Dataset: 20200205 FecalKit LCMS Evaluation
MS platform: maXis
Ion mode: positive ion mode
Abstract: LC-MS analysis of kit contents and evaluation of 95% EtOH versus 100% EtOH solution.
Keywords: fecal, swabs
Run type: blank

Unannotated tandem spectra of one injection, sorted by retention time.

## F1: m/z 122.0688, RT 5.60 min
99.918 = 0.07
105.042 = 0.02
106.089 = 0.02
107.918 = 0.03
112.941 = 0.16
113.937 = 0.11
114.918 = 0.04
122.071 = 1.00

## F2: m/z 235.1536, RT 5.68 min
84.929 = 0.08
94.986 = 0.08
105.043 = 0.05
114.891 = 0.07
117.013 = 0.09
130.976 = 0.07
135.940 = 0.07
172.083 = 0.09
173.975 = 0.08
174.970 = 0.04
179.049 = 0.07
179.089 = 0.21
190.001 = 0.07
190.999 = 0.07
192.984 = 0.07
195.036 = 0.05
211.881 = 0.07
212.935 = 0.12
212.959 = 0.07
214.853 = 0.06
217.017 = 0.07
217.144 = 0.09
219.033 = 0.06
229.922 = 0.11
235.156 = 1.00

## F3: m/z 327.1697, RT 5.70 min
76.976 = 0.19
81.000 = 0.10
84.932 = 0.12
97.035 = 0.15
113.032 = 0.10
121.040 = 0.13
123.054 = 0.21
134.019 = 0.12
149.073 = 0.10
158.899 = 0.12
171.077 = 0.14
181.063 = 0.21
202.794 = 0.13
207.075 = 0.13
212.836 = 0.11
213.027 = 0.13
214.909 = 0.11
217.049 = 0.12
222.087 = 0.11
227.923 = 0.11
237.092 = 0.13
242.997 = 0.15
263.038 = 0.11
268.070 = 0.11
301.976 = 0.13
305.022 = 0.11
325.155 = 0.39
327.168 = 1.00

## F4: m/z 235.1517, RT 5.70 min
84.928 = 0.11
97.961 = 0.17
122.951 = 0.09
128.959 = 0.09
133.883 = 0.13
137.075 = 0.09
146.837 = 0.08
158.894 = 0.07
159.095 = 0.09
162.007 = 0.09
178.982 = 0.09
179.085 = 0.36
185.032 = 0.11
191.980 = 0.08
192.020 = 0.11
192.921 = 0.13
192.960 = 0.08
193.108 = 0.09
193.181 = 0.07
195.011 = 0.10
196.955 = 0.12
210.926 = 0.09
212.848 = 0.08
212.929 = 0.09
214.072 = 0.13
225.003 = 0.09
228.948 = 0.10
235.153 = 1.00

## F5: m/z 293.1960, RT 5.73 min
80.917 = 0.20
87.049 = 0.12
97.037 = 0.13
115.930 = 0.11
117.967 = 0.12
121.074 = 0.13
123.061 = 0.13
126.993 = 0.16
134.975 = 0.11
148.040 = 0.14
163.991 = 0.15
165.070 = 0.11
171.009 = 0.17
191.124 = 0.11
195.080 = 0.16
209.815 = 0.13
235.079 = 0.10
235.111 = 0.10
236.840 = 0.12
249.969 = 0.13
250.922 = 0.13
251.081 = 0.10
252.964 = 0.12
262.171 = 0.16
269.841 = 0.12
269.942 = 0.10
275.155 = 0.15
293.192 = 1.00

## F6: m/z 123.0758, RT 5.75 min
81.907 = 0.08
90.919 = 0.13
94.037 = 0.06
95.923 = 0.05
99.918 = 0.32
99.959 = 0.06
100.915 = 0.15
108.926 = 0.09
109.918 = 0.12
113.936 = 1.00
115.917 = 0.08
115.954 = 0.07
123.073 = 0.20

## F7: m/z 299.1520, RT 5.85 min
82.036 = 0.44
84.928 = 0.53
85.066 = 0.54
100.045 = 0.74
109.072 = 0.44
114.945 = 0.47
137.044 = 0.43
145.004 = 0.44
151.051 = 0.49
166.959 = 0.72
200.066 = 0.49
202.089 = 0.74
214.901 = 0.49
216.935 = 0.43
233.067 = 0.43
233.208 = 0.56
249.941 = 0.75
252.957 = 0.51
255.027 = 0.54
255.074 = 0.44
259.830 = 0.46
264.996 = 0.46
274.808 = 0.54
276.084 = 0.47
282.259 = 0.44
291.147 = 0.49
297.132 = 0.68
299.155 = 1.00

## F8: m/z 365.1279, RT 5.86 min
76.973 = 0.08
111.054 = 0.09
138.989 = 0.08
147.094 = 0.12
172.936 = 0.07
193.041 = 0.08
199.122 = 0.07
207.045 = 0.07
235.081 = 0.08
239.044 = 0.07
257.142 = 0.07
262.898 = 0.07
283.084 = 0.08
285.798 = 0.07
297.034 = 0.07
300.698 = 0.09
304.233 = 0.08
311.910 = 0.08
319.027 = 0.12
319.264 = 0.08
321.380 = 0.15
330.944 = 0.11
339.170 = 0.09
345.275 = 0.10
349.222 = 0.14
360.832 = 0.08
363.274 = 0.07
365.128 = 1.00

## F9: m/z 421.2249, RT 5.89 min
82.917 = 0.09
107.022 = 0.15
115.932 = 0.10
149.965 = 0.12
152.871 = 0.12
161.108 = 0.18
162.895 = 0.11
188.021 = 0.11
197.854 = 0.13
222.977 = 0.11
227.932 = 0.10
250.916 = 0.09
256.019 = 0.09
257.220 = 0.09
258.216 = 0.14
288.286 = 0.11
316.058 = 0.11
320.013 = 0.09
321.133 = 0.23
345.272 = 0.11
359.123 = 0.10
362.123 = 0.09
377.990 = 0.09
392.105 = 0.09
395.953 = 0.16
417.193 = 0.15
419.174 = 0.09
421.226 = 1.00

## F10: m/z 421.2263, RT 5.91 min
107.060 = 0.12
115.048 = 0.12
117.061 = 0.10
163.016 = 0.13
175.128 = 0.19
183.107 = 0.13
217.108 = 0.11
219.034 = 0.11
230.041 = 0.14
243.037 = 0.10
247.115 = 0.16
279.082 = 0.11
294.337 = 0.17
298.899 = 0.10
301.019 = 0.11
306.030 = 0.12
309.159 = 0.12
321.137 = 0.34
332.891 = 0.11
337.052 = 0.11
363.859 = 0.12
371.222 = 0.12
377.004 = 0.11
396.121 = 0.15
400.479 = 0.11
419.106 = 0.10
419.187 = 0.12
421.225 = 1.00

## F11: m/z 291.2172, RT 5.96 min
95.029 = 0.06
114.933 = 0.07
121.002 = 0.06
123.053 = 0.06
125.106 = 0.06
128.962 = 0.07
137.012 = 0.09
140.915 = 0.10
144.037 = 0.09
149.116 = 0.08
168.062 = 0.08
189.137 = 0.08
197.118 = 0.09
204.006 = 0.08
219.194 = 0.07
219.993 = 0.06
233.064 = 0.06
238.060 = 0.09
239.914 = 0.09
244.903 = 0.11
249.080 = 0.07
267.049 = 0.08
271.916 = 0.08
272.071 = 0.08
273.115 = 0.08
278.783 = 0.06
284.050 = 0.11
291.217 = 1.00

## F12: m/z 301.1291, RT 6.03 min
83.018 = 0.08
86.065 = 0.09
88.008 = 0.11
107.067 = 0.09
124.995 = 0.09
130.911 = 0.08
134.876 = 0.07
138.895 = 0.07
138.985 = 0.09
150.039 = 0.08
155.984 = 0.11
158.173 = 0.07
171.969 = 0.08
177.090 = 0.07
193.980 = 0.09
199.052 = 0.10
231.942 = 0.08
248.073 = 0.12
250.928 = 0.07
253.134 = 0.07
256.871 = 0.08
260.989 = 0.08
265.967 = 0.11
275.118 = 0.08
281.171 = 0.10
281.241 = 0.11
299.343 = 0.15
301.128 = 1.00

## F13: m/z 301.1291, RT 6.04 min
85.001 = 0.07
85.962 = 0.07
97.037 = 0.09
98.945 = 0.06
119.970 = 0.09
121.075 = 0.11
133.063 = 0.07
137.902 = 0.06
140.040 = 0.06
163.000 = 0.07
169.100 = 0.09
200.040 = 0.10
217.145 = 0.07
220.835 = 0.06
220.913 = 0.07
226.019 = 0.06
227.043 = 0.07
239.080 = 0.08
241.080 = 0.06
243.153 = 0.09
245.992 = 0.07
255.109 = 0.07
257.230 = 0.10
284.021 = 0.08
291.019 = 0.09
295.851 = 0.09
297.040 = 0.08
301.130 = 1.00

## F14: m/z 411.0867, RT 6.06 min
84.924 = 0.14
125.036 = 0.11
126.976 = 0.11
129.067 = 0.12
139.053 = 0.14
154.036 = 0.10
172.015 = 0.11
175.005 = 0.10
196.092 = 0.12
200.018 = 0.12
232.990 = 0.13
247.144 = 0.12
259.117 = 0.11
270.918 = 0.11
279.069 = 0.11
279.937 = 0.12
289.164 = 0.14
298.910 = 0.14
311.237 = 0.10
319.143 = 0.10
328.076 = 0.11
335.249 = 0.14
358.221 = 0.13
367.132 = 0.20
367.317 = 0.11
367.427 = 0.11
370.417 = 0.11
411.085 = 1.00

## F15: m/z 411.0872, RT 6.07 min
123.018 = 0.03
176.855 = 0.03
183.994 = 0.03
195.122 = 0.03
201.118 = 0.03
228.908 = 0.03
238.944 = 0.03
239.895 = 0.03
253.866 = 0.03
256.046 = 0.03
257.255 = 0.04
302.883 = 0.03
312.282 = 0.06
319.907 = 0.03
330.116 = 0.03
345.175 = 0.03
351.949 = 0.04
361.147 = 0.05
363.090 = 0.03
364.847 = 0.04
368.875 = 0.03
380.023 = 0.03
381.975 = 0.03
383.253 = 0.03
383.357 = 0.03
409.176 = 0.03
409.238 = 0.04
411.086 = 1.00

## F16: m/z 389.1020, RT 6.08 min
149.022 = 0.17
164.839 = 0.07
167.035 = 0.32
190.977 = 0.10
207.013 = 0.36
208.014 = 0.18
208.995 = 0.07
223.048 = 1.00
224.046 = 0.23
225.027 = 0.67
226.026 = 0.12
276.883 = 0.09
279.120 = 0.06
281.037 = 0.13
284.022 = 0.06
284.992 = 0.12
297.073 = 0.19
299.047 = 0.69
300.044 = 0.11
310.157 = 0.06
317.346 = 0.12
319.226 = 0.08
322.051 = 0.08
339.186 = 0.06
355.066 = 0.19
356.018 = 0.06
370.229 = 0.07
387.201 = 0.10

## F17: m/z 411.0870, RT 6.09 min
97.068 = 0.02
138.981 = 0.03
167.082 = 0.02
171.999 = 0.02
179.045 = 0.02
179.083 = 0.02
180.013 = 0.02
181.032 = 0.03
185.919 = 0.02
193.172 = 0.02
217.178 = 0.02
283.071 = 0.03
286.097 = 0.02
291.139 = 0.02
308.899 = 0.02
316.271 = 0.02
320.048 = 0.03
331.896 = 0.02
335.179 = 0.03
339.124 = 0.02
345.356 = 0.03
365.969 = 0.03
368.880 = 0.02
388.893 = 0.02
389.480 = 0.02
394.289 = 0.02
409.223 = 0.03
411.088 = 1.00

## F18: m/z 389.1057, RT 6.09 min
120.942 = 0.10
149.023 = 0.25
151.003 = 0.09
154.910 = 0.07
167.032 = 0.13
190.982 = 0.19
207.014 = 0.70
208.011 = 0.19
209.006 = 0.17
223.048 = 1.00
224.047 = 0.24
225.029 = 0.66
250.989 = 0.09
265.002 = 0.15
266.992 = 0.09
282.037 = 0.16
285.006 = 0.08
297.080 = 0.13
299.047 = 0.23
300.049 = 0.21
319.169 = 0.09
333.173 = 0.07
348.895 = 0.09
350.916 = 0.07
355.063 = 0.08
356.067 = 0.08
361.202 = 0.08
375.457 = 0.10

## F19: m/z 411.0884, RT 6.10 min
106.998 = 0.03
115.931 = 0.03
123.055 = 0.03
138.041 = 0.03
165.109 = 0.03
173.076 = 0.04
205.181 = 0.03
209.178 = 0.03
211.068 = 0.03
231.049 = 0.03
245.039 = 0.03
252.254 = 0.03
257.965 = 0.04
312.280 = 0.04
319.112 = 0.03
324.950 = 0.03
337.191 = 0.03
361.125 = 0.03
362.005 = 0.03
363.310 = 0.03
373.220 = 0.03
375.278 = 0.03
378.080 = 0.03
381.426 = 0.04
393.331 = 0.03
403.108 = 0.04
409.210 = 0.04
411.087 = 1.00

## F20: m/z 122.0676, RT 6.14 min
81.903 = 0.02
90.916 = 0.02
97.912 = 0.02
99.922 = 0.02
103.979 = 0.02
112.938 = 0.12
113.937 = 0.21
115.917 = 0.03
117.932 = 0.02
122.070 = 1.00

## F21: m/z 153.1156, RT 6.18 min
84.069 = 0.06
93.037 = 0.07
106.042 = 0.13
153.115 = 1.00

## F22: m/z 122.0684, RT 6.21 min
80.908 = 0.01
81.904 = 0.04
84.928 = 0.02
88.975 = 0.02
89.884 = 0.02
93.038 = 0.02
94.926 = 0.03
97.961 = 0.02
98.915 = 0.03
99.921 = 0.17
108.918 = 0.02
112.937 = 0.09
113.937 = 0.31
115.915 = 0.03
116.948 = 0.01
117.932 = 0.01
117.974 = 0.02
122.071 = 1.00

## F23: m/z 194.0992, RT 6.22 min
84.934 = 0.13
95.021 = 0.08
107.055 = 0.20
111.053 = 0.08
122.883 = 0.07
125.069 = 0.09
135.019 = 0.30
136.905 = 0.05
136.998 = 0.07
146.942 = 0.09
153.107 = 0.10
171.021 = 0.12
176.868 = 0.07
177.070 = 0.09
194.099 = 1.00

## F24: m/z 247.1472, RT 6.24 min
99.052 = 0.09
121.077 = 0.06
124.060 = 1.00
125.064 = 0.08
168.907 = 0.05
174.082 = 0.08
186.935 = 0.07
189.071 = 0.05
189.102 = 0.05
203.124 = 0.09
206.115 = 0.05
206.950 = 0.06
208.945 = 0.04
212.123 = 0.15
214.053 = 0.09
220.113 = 0.12
221.054 = 0.07
221.131 = 0.05
228.115 = 0.08
231.993 = 0.07
235.009 = 0.04

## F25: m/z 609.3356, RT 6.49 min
89.028 = 0.06
95.052 = 0.06
125.033 = 0.06
139.053 = 0.07
156.928 = 0.06
169.056 = 0.05
181.027 = 0.06
197.060 = 0.06
212.078 = 0.06
284.818 = 0.07
288.979 = 0.07
326.826 = 0.06
331.088 = 0.06
365.212 = 0.06
383.148 = 0.08
393.921 = 0.06
402.312 = 0.07
442.994 = 0.08
443.171 = 0.06
455.805 = 0.10
482.172 = 0.06
501.277 = 0.07
532.947 = 0.13
554.730 = 0.08
555.371 = 0.08
588.001 = 0.06
600.993 = 0.10
609.339 = 1.00

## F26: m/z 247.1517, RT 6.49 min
117.960 = 0.05
121.074 = 0.09
124.061 = 1.00
140.973 = 0.06
161.908 = 0.05
166.842 = 0.09
189.094 = 0.07
193.090 = 0.06
194.112 = 0.07
202.917 = 0.08
207.124 = 0.07
215.126 = 0.06
217.086 = 0.07
222.130 = 0.09
223.034 = 0.05
247.155 = 0.13

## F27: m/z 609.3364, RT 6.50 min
83.057 = 0.05
134.011 = 0.07
165.864 = 0.06
200.940 = 0.05
204.876 = 0.06
208.937 = 0.05
247.039 = 0.04
275.083 = 0.05
285.121 = 0.05
293.196 = 0.05
349.142 = 0.05
362.208 = 0.05
394.251 = 0.05
405.216 = 0.05
428.889 = 0.04
440.222 = 0.04
442.510 = 0.04
510.195 = 0.04
518.877 = 0.04
534.002 = 0.04
547.940 = 0.04
548.983 = 0.04
549.234 = 0.05
550.955 = 0.05
566.378 = 0.04
605.148 = 0.11
607.327 = 0.06
609.343 = 1.00

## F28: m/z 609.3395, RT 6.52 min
113.033 = 0.01
160.106 = 0.01
209.026 = 0.01
214.896 = 0.01
215.041 = 0.01
258.838 = 0.01
283.815 = 0.02
293.119 = 0.01
301.944 = 0.02
337.156 = 0.01
363.251 = 0.01
370.112 = 0.01
379.214 = 0.02
413.212 = 0.01
428.737 = 0.01
429.844 = 0.01
487.097 = 0.01
488.078 = 0.01
492.530 = 0.01
497.928 = 0.01
503.027 = 0.01
550.196 = 0.01
552.965 = 0.01
561.076 = 0.01
565.078 = 0.01
583.925 = 0.01
607.342 = 0.02
609.340 = 1.00

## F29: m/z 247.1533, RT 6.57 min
124.062 = 1.00
125.064 = 0.05
131.063 = 0.07
132.012 = 0.08
138.980 = 0.08
139.951 = 0.07
148.064 = 0.06
149.069 = 0.05
165.057 = 0.05
171.966 = 0.08
189.988 = 0.09
203.119 = 0.14
205.033 = 0.11
206.125 = 0.05
221.131 = 0.07
225.205 = 0.06
227.979 = 0.04

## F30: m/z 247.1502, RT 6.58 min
93.037 = 0.04
95.057 = 0.04
114.943 = 0.05
124.061 = 1.00
125.063 = 0.05
135.057 = 0.04
165.091 = 0.05
183.013 = 0.04
188.093 = 0.07
188.987 = 0.04
212.128 = 0.05
213.126 = 0.07
221.131 = 0.04
247.150 = 0.12

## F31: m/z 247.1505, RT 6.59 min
83.057 = 0.07
95.056 = 0.07
107.036 = 0.06
123.053 = 0.06
123.090 = 0.06
124.061 = 1.00
128.977 = 0.08
133.940 = 0.05
148.063 = 0.08
165.089 = 0.04
172.085 = 0.06
174.898 = 0.05
185.109 = 0.06
189.095 = 0.05
191.087 = 0.07
200.928 = 0.05
203.102 = 0.09
204.119 = 0.08
206.122 = 0.05
207.060 = 0.08
212.129 = 0.17
221.130 = 0.16
223.942 = 0.05
230.126 = 0.07

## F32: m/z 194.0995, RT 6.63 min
77.005 = 0.09
84.928 = 0.11
109.003 = 0.08
115.976 = 0.09
119.061 = 0.10
120.993 = 0.08
121.035 = 0.13
130.979 = 0.07
131.058 = 0.10
135.018 = 0.24
136.023 = 0.20
147.056 = 0.11
148.056 = 0.08
149.063 = 0.09
153.041 = 0.17
153.934 = 0.11
154.950 = 0.10
156.042 = 0.15
170.925 = 0.06
192.020 = 0.07
194.100 = 1.00

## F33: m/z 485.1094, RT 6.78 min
80.916 = 0.02
97.072 = 0.03
109.072 = 0.03
112.943 = 0.02
125.068 = 0.03
138.978 = 0.02
169.063 = 0.02
175.093 = 0.02
207.022 = 0.03
213.917 = 0.03
250.969 = 0.02
264.022 = 0.03
268.036 = 0.03
273.036 = 0.02
284.111 = 0.03
328.656 = 0.03
329.107 = 0.03
352.160 = 0.02
385.038 = 0.04
394.074 = 0.03
394.284 = 0.02
399.206 = 0.02
430.963 = 0.04
442.215 = 0.02
456.082 = 0.02
462.335 = 0.03
483.246 = 0.05
485.111 = 1.00

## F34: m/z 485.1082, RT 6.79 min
106.021 = 0.01
168.844 = 0.01
190.859 = 0.01
201.849 = 0.02
230.041 = 0.01
232.113 = 0.02
233.087 = 0.01
234.007 = 0.01
237.095 = 0.02
285.036 = 0.02
291.148 = 0.02
297.070 = 0.01
297.115 = 0.02
310.054 = 0.01
327.865 = 0.01
336.027 = 0.01
350.772 = 0.01
350.793 = 0.02
359.061 = 0.01
367.415 = 0.01
374.181 = 0.01
379.244 = 0.02
384.419 = 0.01
395.885 = 0.01
458.306 = 0.01
483.188 = 0.01
483.244 = 0.02
485.109 = 1.00

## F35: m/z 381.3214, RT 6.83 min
111.941 = 0.10
120.029 = 0.16
151.060 = 0.19
161.004 = 0.09
178.970 = 0.11
186.063 = 0.11
199.976 = 0.24
205.178 = 0.15
231.847 = 0.08
234.870 = 0.13
247.087 = 0.12
259.026 = 0.09
266.031 = 0.10
277.126 = 0.08
293.164 = 0.14
305.233 = 0.13
317.231 = 0.13
329.066 = 0.11
341.003 = 0.12
350.275 = 0.12
352.268 = 0.10
357.138 = 0.12
359.135 = 0.09
364.308 = 0.10
369.006 = 0.13
378.270 = 0.14
379.161 = 0.08
381.326 = 1.00

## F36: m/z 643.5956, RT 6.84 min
97.031 = 0.35
112.966 = 0.36
120.987 = 1.00
121.034 = 0.38
123.051 = 0.86
136.984 = 0.35
152.982 = 0.32
179.983 = 0.65
193.030 = 0.33
210.937 = 0.57
221.121 = 0.44
236.084 = 0.36
303.299 = 0.38
305.019 = 0.45
327.107 = 0.39
335.166 = 0.36
385.335 = 0.38
411.025 = 0.78
419.005 = 0.45
486.892 = 0.39
502.798 = 0.40
549.990 = 0.34
560.255 = 0.36
566.470 = 0.33
567.140 = 0.38
586.961 = 0.46
597.333 = 0.36
640.068 = 0.65

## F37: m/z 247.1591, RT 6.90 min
95.057 = 0.04
124.060 = 1.00
171.015 = 0.04
189.979 = 0.04
190.101 = 0.04
203.121 = 0.20
204.112 = 0.07
209.056 = 0.04
212.126 = 0.13
214.018 = 0.04
215.074 = 0.04
216.087 = 0.04
221.137 = 0.11
227.134 = 0.06

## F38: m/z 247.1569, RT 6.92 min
81.039 = 0.05
115.935 = 0.04
124.061 = 1.00
125.076 = 0.10
133.979 = 0.04
148.069 = 0.08
153.000 = 0.05
165.088 = 0.11
174.109 = 0.05
189.013 = 0.04
192.093 = 0.05
206.137 = 0.07
212.127 = 0.05
219.961 = 0.04
221.132 = 0.11
225.113 = 0.05
239.124 = 0.06

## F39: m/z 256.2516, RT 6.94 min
95.056 = 0.06
112.966 = 0.05
113.072 = 0.08
121.074 = 0.06
124.047 = 0.06
126.117 = 0.09
129.044 = 0.06
133.074 = 0.05
139.047 = 0.05
163.121 = 0.10
164.930 = 0.07
171.082 = 0.06
178.077 = 0.05
186.086 = 0.06
195.844 = 0.06
196.881 = 0.05
201.149 = 0.05
203.002 = 0.06
215.065 = 0.06
216.896 = 0.06
219.190 = 0.05
226.184 = 0.06
237.205 = 0.05
251.921 = 0.07
251.954 = 0.07
252.134 = 0.06
254.072 = 0.09
256.250 = 1.00

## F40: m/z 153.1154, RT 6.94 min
107.030 = 0.06
121.999 = 0.05
125.077 = 0.03
126.040 = 0.06
126.946 = 0.07
133.920 = 0.05
142.945 = 0.07
151.028 = 0.07
153.116 = 1.00

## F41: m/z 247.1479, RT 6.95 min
99.014 = 0.04
113.017 = 0.04
124.061 = 1.00
125.065 = 0.13
127.040 = 0.04
138.982 = 0.04
148.064 = 0.08
149.047 = 0.06
151.088 = 0.05
163.018 = 0.07
165.094 = 0.09
176.101 = 0.06
189.092 = 0.05
194.136 = 0.05
203.101 = 0.06
203.120 = 0.15
206.130 = 0.06
206.906 = 0.04
212.129 = 0.10
221.136 = 0.08
224.136 = 0.05
247.151 = 0.18

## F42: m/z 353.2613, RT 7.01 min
76.970 = 0.17
99.032 = 0.15
103.032 = 0.08
122.077 = 0.10
131.009 = 0.09
131.065 = 0.09
137.034 = 0.10
141.098 = 0.11
147.063 = 0.16
166.908 = 0.08
209.061 = 0.13
222.907 = 0.19
266.948 = 0.09
276.044 = 0.08
276.855 = 0.08
285.150 = 0.08
295.120 = 0.10
295.138 = 0.12
295.274 = 0.10
313.282 = 0.19
314.283 = 0.11
331.293 = 0.78
332.294 = 0.32
342.875 = 0.08
351.161 = 0.26
351.194 = 0.14
351.299 = 0.09
353.257 = 1.00

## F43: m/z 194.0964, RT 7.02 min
99.049 = 0.06
109.038 = 0.07
117.047 = 0.08
125.943 = 0.05
135.020 = 0.15
150.917 = 0.06
152.964 = 0.07
152.977 = 0.06
154.953 = 0.07
157.119 = 0.07
163.085 = 0.06
175.023 = 0.08
181.060 = 0.09
182.899 = 0.05
183.212 = 0.03
194.099 = 1.00

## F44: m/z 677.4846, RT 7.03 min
124.055 = 0.12
173.111 = 0.10
180.995 = 0.10
235.114 = 0.11
236.122 = 0.10
242.966 = 0.10
249.951 = 0.10
267.146 = 0.16
287.938 = 0.10
299.133 = 0.10
323.207 = 0.11
372.162 = 0.13
381.137 = 0.11
399.275 = 0.10
426.938 = 0.15
433.292 = 0.10
496.980 = 0.11
551.947 = 0.10
593.117 = 0.10
613.232 = 0.10
619.912 = 0.13
640.244 = 0.12
649.159 = 0.11
653.647 = 0.19
660.011 = 0.16
675.338 = 0.18
675.472 = 0.12
677.489 = 1.00

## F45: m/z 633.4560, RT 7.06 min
89.029 = 0.17
98.043 = 0.11
123.014 = 0.14
123.058 = 0.11
127.053 = 0.13
157.069 = 0.11
179.085 = 0.14
181.037 = 0.10
181.078 = 0.10
195.048 = 0.12
217.102 = 0.11
239.121 = 0.12
245.922 = 0.11
255.048 = 0.12
274.915 = 0.11
293.119 = 0.12
296.946 = 0.13
305.224 = 0.11
337.190 = 0.19
401.184 = 0.12
404.072 = 0.17
409.178 = 0.11
434.005 = 0.13
490.687 = 0.11
518.235 = 0.15
588.980 = 0.18
595.373 = 0.14
633.454 = 1.00

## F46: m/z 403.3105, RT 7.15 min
80.917 = 0.16
81.037 = 0.13
97.040 = 0.11
117.042 = 0.13
117.936 = 0.18
121.069 = 0.10
137.074 = 0.09
141.065 = 0.14
177.103 = 0.12
180.895 = 0.12
181.063 = 0.12
187.133 = 0.14
197.058 = 0.14
198.835 = 0.13
204.985 = 0.13
207.043 = 0.10
208.866 = 0.11
271.145 = 0.26
273.200 = 0.12
280.898 = 0.15
304.128 = 0.12
333.006 = 0.13
338.153 = 0.13
342.765 = 0.12
359.363 = 0.12
367.982 = 0.13
386.992 = 0.13
403.315 = 1.00

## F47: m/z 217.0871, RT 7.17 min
95.058 = 0.12
113.933 = 0.09
121.052 = 0.11
121.991 = 0.11
133.904 = 0.11
135.905 = 0.11
141.915 = 0.09
151.917 = 0.10
156.951 = 0.12
182.067 = 0.10
210.951 = 0.14
217.087 = 1.00

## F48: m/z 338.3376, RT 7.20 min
80.917 = 0.09
81.039 = 0.11
100.047 = 0.10
121.072 = 0.09
128.082 = 0.08
135.095 = 0.17
137.108 = 0.08
142.106 = 0.08
143.080 = 0.08
163.124 = 0.08
175.127 = 0.08
177.141 = 0.08
181.065 = 0.09
183.073 = 0.09
205.179 = 0.10
233.222 = 0.12
253.898 = 0.09
256.824 = 0.07
263.127 = 0.08
265.882 = 0.09
272.866 = 0.09
277.061 = 0.10
282.255 = 0.07
288.033 = 0.08
303.292 = 0.17
321.304 = 0.14
336.292 = 0.09
338.333 = 1.00

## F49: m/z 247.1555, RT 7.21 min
100.948 = 0.04
116.942 = 0.04
120.027 = 0.04
124.061 = 1.00
125.059 = 0.08
129.977 = 0.05
148.063 = 0.17
149.064 = 0.04
165.098 = 0.10
201.845 = 0.05
203.119 = 0.05
207.902 = 0.04
212.129 = 0.07
221.130 = 0.16
224.928 = 0.05
243.041 = 0.06
247.157 = 0.15

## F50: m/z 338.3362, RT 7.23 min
81.038 = 0.14
82.913 = 0.10
107.057 = 0.12
113.037 = 0.12
113.106 = 0.13
123.013 = 0.12
124.064 = 0.11
130.908 = 0.09
149.107 = 0.10
156.117 = 0.10
165.141 = 0.13
185.952 = 0.14
196.969 = 0.10
202.981 = 0.09
209.174 = 0.20
210.952 = 0.11
217.806 = 0.10
219.075 = 0.11
223.080 = 0.10
238.194 = 0.09
254.233 = 0.10
270.854 = 0.16
295.991 = 0.12
303.184 = 0.11
317.215 = 0.12
321.167 = 0.10
321.319 = 0.12
338.331 = 1.00

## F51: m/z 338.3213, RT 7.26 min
85.066 = 0.63
97.069 = 0.66
101.028 = 0.53
107.058 = 0.53
111.053 = 0.56
111.095 = 0.53
114.066 = 0.77
123.050 = 0.56
124.022 = 0.52
125.103 = 0.55
135.098 = 0.66
143.106 = 0.53
156.116 = 0.56
167.082 = 0.73
169.849 = 0.55
175.093 = 0.58
205.180 = 0.71
212.185 = 0.56
229.138 = 0.65
249.969 = 0.52
258.855 = 0.56
278.049 = 0.53
282.168 = 0.69
293.233 = 0.63
307.684 = 0.68
321.091 = 0.61
321.320 = 0.98
322.310 = 1.00
